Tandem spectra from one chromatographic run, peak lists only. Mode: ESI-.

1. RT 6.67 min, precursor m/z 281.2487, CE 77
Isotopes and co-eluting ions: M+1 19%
above 10% of base peak: [281.249]
below 10%: [50.540]

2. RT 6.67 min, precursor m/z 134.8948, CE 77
above 10% of base peak: [99.926, 134.895]
below 10%: [48.863, 82.705, 86.212, 124.515]

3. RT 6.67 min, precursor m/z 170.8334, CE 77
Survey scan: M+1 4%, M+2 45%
above 10% of base peak: [170.834]
below 10%: [125.998, 134.824, 136.854]

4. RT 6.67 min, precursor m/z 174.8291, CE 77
above 10% of base peak: [174.829]
below 10%: [41.313, 56.801, 59.939, 64.705, 75.494, 82.186, 90.867, 125.707]

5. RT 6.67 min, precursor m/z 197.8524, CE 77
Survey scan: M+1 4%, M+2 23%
above 10% of base peak: [61.988]
below 10%: [53.027, 63.918, 72.010, 106.085, 106.094]

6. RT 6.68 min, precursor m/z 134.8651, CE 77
above 10% of base peak: [134.866]
below 10%: [43.936, 52.994, 99.926, 108.012]

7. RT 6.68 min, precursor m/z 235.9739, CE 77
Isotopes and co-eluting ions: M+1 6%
above 10% of base peak: [59.014, 129.292, 179.941, 184.811]

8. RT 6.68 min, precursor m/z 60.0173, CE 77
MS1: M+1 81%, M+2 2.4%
above 10% of base peak: [60.017]

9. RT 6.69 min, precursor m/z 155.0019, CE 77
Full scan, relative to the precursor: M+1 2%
above 10% of base peak: [40.200, 50.167, 59.163, 134.687]

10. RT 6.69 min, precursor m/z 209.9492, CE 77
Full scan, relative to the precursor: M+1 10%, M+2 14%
above 10% of base peak: [61.988, 209.950]
below 10%: [71.847, 123.672]

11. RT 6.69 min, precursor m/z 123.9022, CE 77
above 10% of base peak: [123.902]
below 10%: [44.754, 57.895, 64.201, 76.669, 77.560, 109.533]

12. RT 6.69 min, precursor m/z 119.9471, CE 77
above 10% of base peak: [61.988]
below 10%: [44.351, 56.440, 63.649, 83.684, 90.287, 95.663, 119.948]

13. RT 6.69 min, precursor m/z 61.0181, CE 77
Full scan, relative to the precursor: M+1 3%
above 10% of base peak: [61.018]

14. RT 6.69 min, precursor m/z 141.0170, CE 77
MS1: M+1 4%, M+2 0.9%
above 10% of base peak: [59.014]

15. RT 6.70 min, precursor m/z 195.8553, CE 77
above 10% of base peak: [61.988]
below 10%: [62.319, 72.434, 104.443, 195.855]

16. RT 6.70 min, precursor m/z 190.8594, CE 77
above 10% of base peak: [61.988, 66.129, 107.205, 144.575, 144.867]

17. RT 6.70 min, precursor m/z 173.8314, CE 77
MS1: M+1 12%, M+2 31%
above 10% of base peak: [59.924, 89.875, 136.863, 173.831]

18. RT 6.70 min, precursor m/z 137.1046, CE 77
above 10% of base peak: [99.926, 137.105]

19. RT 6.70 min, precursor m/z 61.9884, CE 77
above 10% of base peak: [61.988]
below 10%: [45.994]

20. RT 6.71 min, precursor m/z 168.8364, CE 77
above 10% of base peak: [168.837]
below 10%: [56.139, 56.415, 60.357, 116.530]

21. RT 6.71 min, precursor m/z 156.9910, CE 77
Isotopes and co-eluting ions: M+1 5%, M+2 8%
above 10% of base peak: [59.014]
below 10%: [48.215]

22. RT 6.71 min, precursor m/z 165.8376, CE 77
above 10% of base peak: [41.908, 52.590, 65.301, 66.446, 124.639, 126.289, 165.837]

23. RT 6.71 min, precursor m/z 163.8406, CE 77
above 10% of base peak: [42.346, 56.956, 58.146, 61.537, 84.818, 94.314, 163.841]

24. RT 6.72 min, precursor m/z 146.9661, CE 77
above 10% of base peak: [61.988]
below 10%: [45.994]

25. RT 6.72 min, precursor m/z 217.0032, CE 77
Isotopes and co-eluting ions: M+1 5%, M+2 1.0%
above 10% of base peak: [59.014, 174.993]
below 10%: [61.988, 78.875, 217.004]

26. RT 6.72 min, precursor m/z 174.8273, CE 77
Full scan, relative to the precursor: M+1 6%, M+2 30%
above 10% of base peak: [174.829]
below 10%: [46.067, 71.083, 79.874, 125.086]

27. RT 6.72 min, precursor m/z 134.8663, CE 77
above 10% of base peak: [99.926, 134.866]

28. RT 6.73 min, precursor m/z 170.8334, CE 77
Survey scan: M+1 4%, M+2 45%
above 10% of base peak: [170.834]
below 10%: [44.372, 46.407, 50.640, 70.583, 147.464]

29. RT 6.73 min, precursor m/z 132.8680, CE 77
above 10% of base peak: [132.868]
below 10%: [48.621, 100.187]

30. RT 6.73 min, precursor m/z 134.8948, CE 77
above 10% of base peak: [99.926, 134.895]
below 10%: [40.956, 64.901]

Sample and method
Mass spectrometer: Thermo Orbitrap Exploris 240
Run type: blank
Run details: material: Bacterial cells
Data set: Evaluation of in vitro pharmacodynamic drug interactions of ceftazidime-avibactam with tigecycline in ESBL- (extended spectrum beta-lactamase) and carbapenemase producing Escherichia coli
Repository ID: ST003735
